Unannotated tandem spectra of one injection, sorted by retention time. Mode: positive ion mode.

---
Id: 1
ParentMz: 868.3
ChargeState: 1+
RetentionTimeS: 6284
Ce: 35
mz_values: [267.0, 268.0, 269.0, 271.0, 281.0, 282.1, 283.0, 341.0, 343.0, 355.0, 356.1, 357.0, 358.1, 359.1, 372.9, 429.9, 431.0, 444.8, 446.9, 448.1, 504.9, 818.6]
intensity_values: [35, 15, 19, 13, 32, 16, 35, 14, 23, 63, 37, 100, 24, 22, 32, 19, 33, 14, 29, 18, 18, 36]

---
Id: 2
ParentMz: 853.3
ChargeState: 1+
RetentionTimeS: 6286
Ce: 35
mz_values: [284.4, 331.5, 349.4, 416.6, 469.2, 473.4, 487.4, 537.8, 589.6, 615.7, 637.9, 668.8, 677.3, 702.2, 703.8, 748.2, 761.9, 785.2, 795.4, 803.6, 807.7, 834.7]
intensity_values: [60, 42, 40, 52, 54, 43, 55, 52, 71, 100, 61, 40, 40, 43, 53, 39, 68, 84, 51, 72, 58, 46]

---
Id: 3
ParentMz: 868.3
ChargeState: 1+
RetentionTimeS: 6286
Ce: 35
mz_values: [267.1, 269.1, 281.0, 282.2, 283.1, 327.1, 343.1, 355.0, 356.0, 357.1, 358.1, 359.1, 370.9, 371.9, 373.0, 429.0, 431.0, 446.9, 448.0, 505.0, 818.0, 818.7]
intensity_values: [31, 24, 41, 25, 47, 17, 29, 40, 60, 100, 43, 17, 19, 24, 43, 17, 40, 37, 17, 30, 40, 28]

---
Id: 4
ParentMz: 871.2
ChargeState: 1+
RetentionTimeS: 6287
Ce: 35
mz_values: [269.0, 270.3, 282.0, 283.2, 298.8, 343.0, 345.2, 357.1, 358.0, 372.9, 375.2, 387.4, 465.3, 503.4, 522.6, 588.7, 766.6, 795.7, 810.0, 810.6, 820.3, 853.3]
intensity_values: [32, 19, 37, 29, 34, 27, 43, 75, 61, 25, 24, 22, 72, 25, 38, 24, 20, 19, 57, 76, 32, 100]

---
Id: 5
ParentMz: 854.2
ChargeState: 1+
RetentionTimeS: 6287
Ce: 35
mz_values: [464.1, 499.3, 505.3, 519.2, 572.7, 578.4, 628.7, 668.8, 681.4, 695.2, 723.2, 743.0, 753.6, 756.8, 779.5, 781.5, 787.0, 791.9, 807.5, 817.8, 835.4, 836.1]
intensity_values: [27, 34, 29, 42, 30, 28, 36, 66, 62, 85, 37, 49, 55, 40, 40, 27, 26, 28, 78, 43, 100, 31]

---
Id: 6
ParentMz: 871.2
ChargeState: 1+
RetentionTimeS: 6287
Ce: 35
mz_values: [291.1, 335.3, 357.0, 374.0, 430.9, 445.1, 477.3, 505.3, 543.5, 597.4, 663.2, 673.0, 699.7, 741.6, 769.2, 780.8, 795.8, 811.8, 825.6, 835.3, 853.5, 854.5]
intensity_values: [19, 17, 12, 11, 22, 21, 20, 12, 13, 14, 17, 11, 14, 25, 12, 14, 11, 36, 18, 34, 100, 16]

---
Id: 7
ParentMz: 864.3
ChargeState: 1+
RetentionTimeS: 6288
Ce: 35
mz_values: [249.1, 250.9, 267.0, 281.0, 284.9, 297.1, 325.1, 327.0, 341.0, 344.7, 355.1, 371.0, 415.1, 429.0, 445.0, 502.9, 519.0, 576.6, 733.4, 814.1, 845.6, 864.4]
intensity_values: [4, 8, 25, 41, 10, 5, 14, 6, 40, 2, 100, 39, 4, 35, 40, 19, 6, 5, 2, 5, 3, 2]

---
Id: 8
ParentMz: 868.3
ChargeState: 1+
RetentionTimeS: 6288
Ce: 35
mz_values: [250.9, 267.0, 268.2, 269.1, 281.1, 282.1, 283.1, 341.1, 355.0, 356.0, 357.0, 358.0, 359.1, 372.0, 372.9, 429.0, 429.8, 430.8, 446.9, 448.1, 504.9, 818.6]
intensity_values: [21, 21, 24, 18, 35, 22, 21, 19, 47, 35, 100, 25, 18, 23, 34, 15, 20, 24, 21, 16, 16, 30]

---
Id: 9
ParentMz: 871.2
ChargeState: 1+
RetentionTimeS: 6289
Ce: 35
mz_values: [269.0, 343.2, 344.2, 355.0, 357.1, 359.1, 360.2, 373.1, 375.1, 430.7, 433.1, 438.9, 591.2, 639.3, 671.8, 723.0, 785.6, 813.6, 820.3, 834.9, 852.5, 853.7]
intensity_values: [33, 35, 43, 35, 100, 69, 30, 64, 26, 38, 41, 31, 29, 35, 26, 25, 25, 35, 25, 32, 29, 90]

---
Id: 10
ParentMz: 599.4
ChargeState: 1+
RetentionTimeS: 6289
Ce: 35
mz_values: [207.1, 221.2, 223.1, 235.1, 247.1, 281.1, 299.3, 359.3, 364.3, 373.3, 377.3, 391.3, 423.3, 441.4, 493.4, 497.5, 507.4, 525.4, 549.3, 563.4, 567.2, 581.3]
intensity_values: [5, 18, 5, 5, 5, 6, 6, 5, 5, 7, 8, 8, 4, 7, 5, 5, 100, 5, 5, 16, 14, 80]

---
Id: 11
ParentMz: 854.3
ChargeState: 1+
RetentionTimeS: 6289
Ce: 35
mz_values: [295.2, 443.3, 486.7, 514.7, 553.5, 555.5, 618.6, 639.4, 643.7, 671.6, 683.3, 685.5, 723.5, 725.7, 735.0, 748.6, 793.5, 795.5, 797.9, 803.3, 809.9, 835.7]
intensity_values: [54, 36, 37, 41, 78, 66, 98, 54, 59, 64, 45, 61, 51, 40, 44, 36, 80, 100, 36, 81, 56, 41]

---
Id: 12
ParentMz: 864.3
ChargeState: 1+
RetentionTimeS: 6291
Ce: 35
mz_values: [248.8, 265.0, 267.0, 281.1, 285.0, 296.9, 325.1, 341.1, 355.0, 371.0, 429.0, 444.9, 502.7, 518.7, 564.0, 589.8, 731.5, 748.2, 814.1, 815.0, 827.4, 845.7]
intensity_values: [6, 16, 41, 29, 9, 12, 12, 20, 100, 40, 22, 33, 9, 6, 9, 6, 9, 5, 9, 6, 6, 17]

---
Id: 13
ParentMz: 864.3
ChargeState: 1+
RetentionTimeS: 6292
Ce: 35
mz_values: [250.8, 265.1, 267.0, 281.1, 282.0, 296.7, 325.0, 341.0, 342.0, 355.0, 356.0, 370.9, 372.0, 429.0, 430.0, 444.9, 445.9, 502.9, 518.9, 576.6, 814.5, 815.4]
intensity_values: [10, 4, 26, 39, 5, 5, 9, 21, 4, 100, 15, 36, 5, 24, 6, 33, 4, 12, 5, 3, 8, 7]

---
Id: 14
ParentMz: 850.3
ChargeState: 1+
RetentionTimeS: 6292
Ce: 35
mz_values: [297.0, 445.2, 493.3, 499.6, 548.9, 567.5, 575.4, 587.4, 593.1, 596.9, 673.6, 703.2, 710.0, 718.6, 719.4, 733.8, 734.8, 782.7, 789.3, 791.9, 813.4, 832.1]
intensity_values: [51, 55, 41, 65, 43, 32, 45, 54, 34, 37, 100, 58, 39, 58, 73, 90, 38, 84, 85, 58, 77, 45]

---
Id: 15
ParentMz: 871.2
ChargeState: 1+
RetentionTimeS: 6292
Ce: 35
mz_values: [269.0, 282.1, 287.2, 326.1, 354.8, 356.1, 357.1, 358.0, 361.1, 433.1, 446.9, 521.3, 591.3, 595.3, 606.9, 629.2, 663.5, 740.4, 813.2, 834.2, 853.0, 853.8]
intensity_values: [71, 57, 30, 37, 48, 32, 100, 46, 34, 41, 73, 36, 34, 40, 49, 50, 30, 33, 35, 51, 91, 81]

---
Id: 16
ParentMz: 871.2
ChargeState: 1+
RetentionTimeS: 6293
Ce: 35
mz_values: [269.5, 283.1, 386.2, 494.3, 506.5, 525.4, 575.9, 587.5, 595.5, 682.3, 685.6, 728.6, 742.8, 768.3, 785.6, 805.2, 811.2, 813.1, 829.9, 839.3, 854.5, 855.8]
intensity_values: [24, 13, 10, 9, 11, 13, 20, 14, 25, 13, 16, 11, 28, 28, 17, 31, 22, 15, 37, 10, 100, 36]

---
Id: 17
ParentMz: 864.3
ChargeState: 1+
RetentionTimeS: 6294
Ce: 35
mz_values: [248.8, 251.0, 264.9, 267.0, 281.0, 296.9, 325.0, 327.1, 341.1, 355.1, 371.0, 427.1, 429.0, 445.0, 503.0, 519.0, 593.3, 607.3, 716.2, 775.3, 796.8, 814.1]
intensity_values: [6, 11, 9, 15, 59, 11, 19, 4, 11, 100, 52, 5, 32, 29, 11, 9, 4, 4, 4, 6, 5, 7]

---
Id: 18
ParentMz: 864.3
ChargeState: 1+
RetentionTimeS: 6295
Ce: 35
mz_values: [251.0, 266.9, 268.0, 281.0, 282.1, 298.5, 325.0, 341.1, 342.0, 355.0, 356.0, 370.9, 372.0, 429.1, 429.9, 445.0, 445.9, 503.0, 504.0, 520.0, 814.4, 815.4]
intensity_values: [5, 26, 8, 37, 11, 4, 8, 22, 8, 100, 31, 36, 10, 25, 9, 25, 11, 12, 6, 6, 5, 8]

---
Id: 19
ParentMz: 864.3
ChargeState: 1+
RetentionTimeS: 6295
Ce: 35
mz_values: [250.8, 267.0, 268.1, 281.1, 282.1, 283.0, 325.1, 327.0, 341.0, 342.1, 355.0, 356.1, 357.1, 370.9, 372.0, 429.0, 430.0, 431.1, 444.9, 445.9, 447.0, 816.6]
intensity_values: [15, 25, 12, 48, 17, 14, 11, 10, 25, 13, 100, 56, 35, 27, 24, 18, 14, 14, 26, 19, 12, 11]

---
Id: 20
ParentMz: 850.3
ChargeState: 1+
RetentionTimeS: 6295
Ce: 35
mz_values: [311.2, 355.1, 370.8, 403.4, 437.4, 467.3, 469.4, 518.7, 569.5, 597.3, 618.6, 631.4, 725.4, 746.6, 787.2, 789.8, 791.4, 803.3, 814.3, 831.8, 832.8, 833.5]
intensity_values: [26, 24, 64, 26, 22, 30, 34, 31, 33, 26, 32, 32, 34, 42, 37, 29, 61, 27, 100, 77, 38, 48]

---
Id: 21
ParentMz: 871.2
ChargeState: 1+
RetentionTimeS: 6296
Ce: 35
mz_values: [304.1, 371.2, 398.2, 487.0, 516.4, 522.2, 550.5, 551.4, 563.5, 570.2, 642.5, 655.2, 741.0, 747.5, 811.5, 812.3, 823.8, 830.1, 839.6, 841.4, 854.8, 855.6]
intensity_values: [67, 57, 52, 56, 54, 56, 49, 61, 50, 77, 78, 79, 85, 58, 56, 60, 51, 62, 100, 90, 100, 98]

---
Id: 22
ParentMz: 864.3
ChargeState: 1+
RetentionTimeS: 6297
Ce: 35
mz_values: [249.0, 251.0, 267.1, 268.0, 281.1, 282.1, 297.0, 298.1, 325.0, 325.9, 341.0, 355.0, 356.2, 370.9, 372.0, 429.0, 430.0, 444.9, 446.0, 502.8, 815.0, 815.8]
intensity_values: [7, 12, 31, 6, 49, 13, 6, 6, 11, 8, 25, 100, 25, 46, 10, 30, 10, 34, 7, 13, 8, 5]

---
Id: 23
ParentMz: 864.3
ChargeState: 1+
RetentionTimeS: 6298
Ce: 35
mz_values: [267.0, 267.9, 281.1, 282.1, 283.1, 341.0, 341.9, 343.0, 355.0, 356.0, 357.1, 370.9, 372.1, 373.1, 428.9, 430.0, 431.0, 444.9, 446.0, 446.9, 502.9, 504.0]
intensity_values: [34, 13, 58, 15, 12, 38, 14, 11, 100, 61, 46, 43, 17, 24, 21, 28, 17, 27, 30, 15, 13, 17]

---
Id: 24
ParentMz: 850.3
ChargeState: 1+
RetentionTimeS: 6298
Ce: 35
mz_values: [341.2, 350.9, 418.9, 463.5, 509.3, 519.7, 528.1, 535.3, 547.6, 553.0, 614.1, 675.3, 701.3, 778.8, 781.2, 789.6, 800.5, 803.5, 814.1, 818.7, 832.6, 833.5]
intensity_values: [26, 28, 21, 26, 24, 45, 41, 34, 40, 26, 49, 76, 34, 26, 21, 26, 84, 33, 21, 53, 100, 32]

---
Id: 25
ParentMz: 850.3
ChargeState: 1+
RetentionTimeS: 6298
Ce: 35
mz_values: [267.0, 323.2, 347.2, 355.0, 425.2, 471.2, 599.4, 647.8, 712.8, 725.6, 730.6, 741.6, 760.1, 765.5, 773.7, 783.6, 790.5, 801.6, 804.7, 806.1, 819.6, 832.6]
intensity_values: [14, 18, 18, 33, 14, 13, 14, 14, 24, 19, 15, 13, 15, 48, 25, 38, 14, 100, 19, 17, 38, 24]

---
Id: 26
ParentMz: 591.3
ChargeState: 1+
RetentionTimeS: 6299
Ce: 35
mz_values: [473.3, 474.3, 475.3, 485.3, 487.3, 488.3, 503.4, 504.4, 515.3, 516.3, 518.4, 519.3, 531.3, 532.3, 533.3, 547.3, 559.2, 563.3]
intensity_values: [2, 1, 2, 2, 6, 2, 2, 1, 7, 2, 2, 1, 100, 48, 5, 2, 3, 2]

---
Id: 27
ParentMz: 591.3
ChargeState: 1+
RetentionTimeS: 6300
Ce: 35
mz_values: [473.4, 474.4, 475.3, 485.3, 487.3, 488.3, 503.3, 504.4, 515.3, 516.3, 518.3, 519.4, 531.3, 532.3, 533.4, 547.4, 559.2, 563.4]
intensity_values: [1, 1, 2, 2, 6, 3, 2, 1, 7, 3, 1, 1, 100, 46, 4, 1, 2, 2]

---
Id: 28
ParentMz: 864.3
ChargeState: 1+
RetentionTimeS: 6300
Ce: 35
mz_values: [251.0, 266.9, 268.0, 281.1, 282.1, 341.0, 342.1, 343.0, 355.0, 356.1, 357.0, 371.0, 371.9, 373.0, 429.0, 430.0, 431.0, 444.8, 446.9, 503.9, 505.0, 816.4]
intensity_values: [17, 32, 10, 73, 17, 35, 21, 16, 100, 52, 48, 44, 28, 21, 20, 21, 15, 32, 15, 16, 14, 12]

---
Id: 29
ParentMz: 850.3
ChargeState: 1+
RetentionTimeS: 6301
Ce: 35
mz_values: [282.2, 355.1, 383.3, 482.5, 502.6, 519.6, 523.6, 527.2, 560.6, 575.2, 587.4, 595.2, 648.5, 702.4, 765.7, 783.4, 800.8, 801.7, 804.3, 815.5, 832.3, 833.4]
intensity_values: [30, 59, 42, 58, 35, 37, 30, 34, 32, 31, 45, 49, 29, 41, 60, 100, 83, 88, 29, 59, 68, 45]

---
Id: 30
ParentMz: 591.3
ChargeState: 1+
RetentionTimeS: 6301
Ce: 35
mz_values: [474.4, 475.3, 476.3, 486.3, 487.3, 488.3, 489.3, 503.4, 504.3, 515.4, 516.3, 517.3, 519.3, 531.3, 532.3, 533.3, 534.3, 548.3, 560.3, 564.3, 591.3]
intensity_values: [1, 2, 2, 1, 3, 6, 2, 1, 2, 3, 7, 2, 1, 29, 100, 33, 2, 2, 2, 2, 3]

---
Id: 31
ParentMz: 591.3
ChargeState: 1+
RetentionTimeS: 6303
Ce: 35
mz_values: [473.6, 475.5, 485.3, 486.6, 487.4, 488.3, 503.2, 515.3, 516.3, 517.7, 518.5, 519.3, 531.2, 532.3, 533.3, 547.4, 559.4, 563.3, 564.3, 591.3]
intensity_values: [2, 1, 2, 3, 6, 2, 2, 8, 3, 1, 1, 1, 100, 58, 7, 1, 2, 2, 2, 1]

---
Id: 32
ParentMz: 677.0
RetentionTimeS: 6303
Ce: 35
mz_values: [212.9, 341.3]
intensity_values: [97, 100]

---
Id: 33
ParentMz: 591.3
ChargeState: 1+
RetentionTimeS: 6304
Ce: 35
mz_values: [474.4, 475.3, 486.3, 487.8, 488.6, 489.5, 504.2, 516.3, 517.5, 518.4, 531.4, 532.3, 533.3, 534.3, 548.3, 560.3, 561.2, 564.2]
intensity_values: [2, 1, 2, 4, 4, 2, 7, 6, 1, 1, 13, 100, 37, 3, 2, 2, 3, 1]

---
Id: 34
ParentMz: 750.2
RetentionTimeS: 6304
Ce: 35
mz_values: [647.4, 719.5, 732.6]
intensity_values: [63, 100, 86]

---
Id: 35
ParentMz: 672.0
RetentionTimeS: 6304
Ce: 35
mz_values: [301.2, 555.2, 652.9]
intensity_values: [61, 25, 100]

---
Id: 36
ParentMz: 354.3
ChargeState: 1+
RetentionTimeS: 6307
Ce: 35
mz_values: [110.9, 128.9, 295.3, 313.1, 331.0]
intensity_values: [1, 2, 8, 100, 37]

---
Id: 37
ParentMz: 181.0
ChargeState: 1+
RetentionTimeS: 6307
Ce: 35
mz_values: [139.8, 163.1]
intensity_values: [100, 3]

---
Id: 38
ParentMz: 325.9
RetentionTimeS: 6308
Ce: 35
mz_values: [187.2, 191.2, 212.1, 213.0, 215.1, 228.1, 233.1, 268.1, 269.1, 270.1, 284.7, 297.2, 298.2, 302.9, 307.2, 308.0, 310.4, 317.3, 326.1]
intensity_values: [1, 1, 2, 3, 1, 1, 3, 19, 100, 10, 37, 1, 1, 2, 4, 2, 2, 3, 1]

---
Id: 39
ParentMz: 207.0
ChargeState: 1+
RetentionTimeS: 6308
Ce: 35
mz_values: [165.8, 183.7]
intensity_values: [100, 4]

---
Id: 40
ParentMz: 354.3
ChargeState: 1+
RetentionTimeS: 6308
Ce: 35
mz_values: [108.0, 110.8, 128.8, 245.3, 263.1, 267.0, 268.1, 285.0, 296.0, 313.5, 314.2, 322.9, 327.2, 331.3, 332.1, 336.5, 337.1, 338.0, 340.2]
intensity_values: [3, 1, 2, 1, 4, 39, 2, 2, 7, 37, 100, 2, 2, 7, 28, 2, 4, 2, 1]

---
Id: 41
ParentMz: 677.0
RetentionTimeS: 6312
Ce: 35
mz_values: [350.2, 369.3, 500.9, 520.4, 590.4, 631.5, 632.6, 635.6, 636.4, 649.2, 656.5]
intensity_values: [49, 51, 20, 17, 51, 100, 27, 44, 22, 29, 53]

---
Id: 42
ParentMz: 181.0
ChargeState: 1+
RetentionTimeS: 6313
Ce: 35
mz_values: [110.0, 112.8, 138.7, 139.9, 140.8, 154.1, 160.5, 163.1, 164.9, 181.0]
intensity_values: [1, 2, 2, 100, 2, 3, 1, 6, 7, 1]

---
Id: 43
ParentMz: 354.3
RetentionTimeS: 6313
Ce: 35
mz_values: [267.1, 284.8, 294.9, 304.4, 307.9, 309.0, 310.3, 311.3, 313.0, 313.9, 328.9, 330.8, 331.8, 334.1, 336.2, 344.7]
intensity_values: [8, 1, 1, 2, 1, 1, 1, 4, 100, 12, 1, 29, 5, 2, 2, 3]

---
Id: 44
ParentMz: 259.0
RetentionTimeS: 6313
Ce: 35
mz_values: [175.0, 203.1, 212.9, 217.9, 230.7, 235.8, 238.0, 240.8, 241.9, 245.1, 247.0, 249.4, 254.4]
intensity_values: [1, 1, 3, 100, 12, 7, 6, 3, 1, 1, 2, 2, 2]

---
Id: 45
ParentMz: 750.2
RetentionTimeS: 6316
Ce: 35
mz_values: [473.1, 678.6, 705.6, 706.4, 723.8, 733.1]
intensity_values: [100, 30, 7, 39, 68, 20]

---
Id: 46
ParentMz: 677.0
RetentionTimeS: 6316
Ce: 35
mz_values: [559.1, 631.3, 656.1]
intensity_values: [33, 100, 25]

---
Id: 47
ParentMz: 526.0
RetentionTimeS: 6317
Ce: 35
mz_values: [269.2, 334.1, 399.3, 421.3, 440.6, 448.0, 452.0, 452.8, 453.5, 458.0, 458.7, 464.9, 479.5, 481.0, 484.7, 498.8, 505.7, 507.9, 508.7, 511.4, 514.7, 525.7]
intensity_values: [16, 9, 17, 4, 9, 11, 10, 16, 6, 6, 5, 7, 12, 19, 100, 16, 33, 12, 50, 20, 13, 15]

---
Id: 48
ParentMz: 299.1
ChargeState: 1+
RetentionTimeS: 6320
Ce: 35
mz_values: [139.1, 199.4, 229.2, 241.8, 253.1, 255.9, 257.0, 257.8, 263.1, 267.2, 269.0, 269.8, 271.0, 278.6, 280.6, 281.3, 283.0, 288.4, 289.4, 290.6, 293.4, 299.0]
intensity_values: [5, 16, 15, 10, 7, 19, 12, 60, 10, 6, 6, 10, 26, 11, 100, 88, 8, 6, 19, 15, 9, 29]

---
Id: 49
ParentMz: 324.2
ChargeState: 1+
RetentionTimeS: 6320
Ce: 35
mz_values: [212.0, 213.1, 268.1, 269.2, 279.2, 280.1, 280.8, 284.0, 285.0, 288.9, 297.0, 298.1, 304.3, 305.2, 306.8, 308.1, 311.5, 316.1, 316.8]
intensity_values: [2, 2, 26, 100, 1, 2, 2, 3, 2, 1, 2, 1, 1, 1, 6, 1, 1, 1, 1]

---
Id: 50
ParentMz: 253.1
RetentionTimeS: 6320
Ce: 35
mz_values: [129.0, 144.8, 150.9, 174.8, 197.2, 209.0, 210.0, 211.2, 212.1, 212.9, 220.8, 224.2, 225.0, 226.0, 232.6, 234.9, 236.0, 236.9, 238.1, 243.0, 244.2, 252.8]
intensity_values: [7, 9, 16, 6, 6, 28, 14, 6, 36, 6, 7, 6, 100, 10, 23, 45, 10, 6, 6, 6, 16, 18]

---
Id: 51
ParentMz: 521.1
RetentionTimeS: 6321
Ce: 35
mz_values: [265.8, 268.1, 269.0, 281.0, 345.1, 415.6, 431.1, 448.0, 458.4, 476.7, 477.6, 479.8, 488.7, 492.2, 493.8, 500.3, 502.5, 503.7, 507.0, 509.7, 512.2, 520.8]
intensity_values: [3, 2, 2, 3, 100, 2, 5, 2, 2, 9, 2, 15, 4, 8, 3, 2, 4, 3, 2, 2, 4, 6]

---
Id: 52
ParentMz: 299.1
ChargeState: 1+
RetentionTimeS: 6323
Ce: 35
mz_values: [116.9, 182.1, 183.3, 195.0, 225.1, 229.1, 254.4, 255.3, 257.9, 263.4, 264.1, 269.0, 270.9, 277.9, 279.1, 281.0, 283.0, 284.5, 286.4, 289.6, 290.4, 298.8]
intensity_values: [4, 3, 3, 7, 5, 5, 12, 10, 17, 4, 3, 7, 12, 4, 3, 100, 3, 10, 14, 33, 11, 50]

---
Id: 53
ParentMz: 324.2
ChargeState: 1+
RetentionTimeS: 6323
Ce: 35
mz_values: [212.2, 213.1, 268.1, 269.1, 270.0, 284.8, 296.7, 298.0, 304.9, 306.9, 307.8, 309.6, 311.0, 315.8, 316.7]
intensity_values: [2, 5, 24, 100, 1, 2, 2, 1, 1, 12, 2, 1, 3, 2, 2]

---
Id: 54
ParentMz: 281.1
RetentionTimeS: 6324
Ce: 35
mz_values: [249.0, 253.1, 262.9, 265.0, 266.1, 267.0, 281.0]
intensity_values: [6, 1, 6, 100, 7, 1, 1]

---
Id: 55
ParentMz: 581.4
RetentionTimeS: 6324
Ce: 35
mz_values: [375.4, 419.9, 490.6, 506.7, 507.7, 522.9, 533.1, 534.7, 537.7, 539.5, 545.3, 550.7, 554.6, 557.7, 559.9, 561.4, 562.6, 563.5, 564.2, 565.6, 566.7, 573.3]
intensity_values: [30, 39, 23, 79, 27, 62, 43, 49, 60, 24, 29, 37, 31, 29, 74, 73, 23, 14, 28, 100, 53, 66]

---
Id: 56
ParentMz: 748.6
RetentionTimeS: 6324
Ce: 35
mz_values: [627.3, 658.3, 659.6, 674.7, 703.1, 705.1, 706.7, 720.5, 721.2, 725.5, 730.1, 731.6, 734.7, 741.5]
intensity_values: [29, 42, 27, 100, 20, 9, 75, 29, 13, 37, 31, 30, 21, 31]

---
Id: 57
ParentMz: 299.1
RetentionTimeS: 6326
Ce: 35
mz_values: [177.0, 181.2, 187.1, 239.1, 242.9, 253.0, 253.7, 254.9, 255.9, 257.8, 258.8, 263.0, 269.5, 270.8, 271.9, 278.6, 280.9, 283.3, 284.3, 286.9, 289.6, 290.4]
intensity_values: [4, 3, 2, 4, 3, 3, 3, 3, 6, 7, 10, 4, 3, 9, 7, 4, 100, 8, 7, 5, 22, 8]

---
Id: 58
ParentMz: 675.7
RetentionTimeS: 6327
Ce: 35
mz_values: [205.8, 363.9, 389.6, 466.3, 487.2, 513.1, 570.6, 574.2, 594.2, 596.6, 601.7, 617.6, 631.2, 634.5, 646.1, 651.9, 654.7, 660.5, 676.1]
intensity_values: [7, 18, 15, 7, 15, 12, 10, 16, 13, 14, 15, 20, 100, 6, 66, 33, 20, 25, 16]

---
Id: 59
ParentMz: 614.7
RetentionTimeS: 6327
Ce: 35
mz_values: [228.0, 242.2, 306.5, 307.3, 308.5, 425.8, 461.2, 487.5, 524.9, 551.5, 571.1, 573.6, 577.1, 579.2, 591.6, 594.4, 596.5, 597.3, 599.6, 602.5, 605.7, 606.9]
intensity_values: [16, 14, 15, 44, 20, 18, 44, 36, 15, 16, 59, 26, 19, 57, 100, 14, 54, 54, 16, 31, 39, 57]

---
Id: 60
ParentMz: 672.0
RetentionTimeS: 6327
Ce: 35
mz_values: [363.4, 433.0, 447.8, 475.9, 496.5, 608.9, 616.5, 627.1, 627.8, 630.7, 631.7, 635.1, 643.5, 646.7, 648.4, 651.0, 656.6, 657.7, 659.9, 662.3, 663.6, 668.4]
intensity_values: [27, 50, 20, 38, 36, 30, 26, 51, 29, 44, 30, 43, 100, 21, 26, 68, 91, 24, 43, 21, 52, 39]

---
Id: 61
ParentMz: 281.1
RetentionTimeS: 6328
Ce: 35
mz_values: [248.9, 252.9, 262.9, 264.9, 266.0]
intensity_values: [7, 2, 5, 100, 5]

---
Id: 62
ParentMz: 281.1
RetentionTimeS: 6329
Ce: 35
mz_values: [249.0, 253.0, 262.8, 265.0, 266.0, 267.0, 281.1]
intensity_values: [6, 1, 6, 100, 6, 2, 1]

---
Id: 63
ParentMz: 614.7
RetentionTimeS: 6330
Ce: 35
mz_values: [305.4, 307.5, 415.8, 439.0, 476.5, 503.2, 507.5, 532.6, 534.6, 537.1, 552.4, 555.3, 572.0, 577.0, 578.4, 592.3, 594.2, 596.7, 597.6, 598.9, 605.6, 611.5]
intensity_values: [10, 85, 10, 21, 12, 11, 19, 12, 13, 29, 36, 15, 26, 8, 31, 15, 18, 100, 32, 42, 51, 36]

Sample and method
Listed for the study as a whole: Daucus carota, Capsicum annuum, Malus pumila, Brassica oleracea var. italica
Mass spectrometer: LTQ-FT (Thermo Fisher Scientific)
This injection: isolate: KDRI2022_SE62_KP013; organism: Spinacia oleracea; tissue: shoot
Study: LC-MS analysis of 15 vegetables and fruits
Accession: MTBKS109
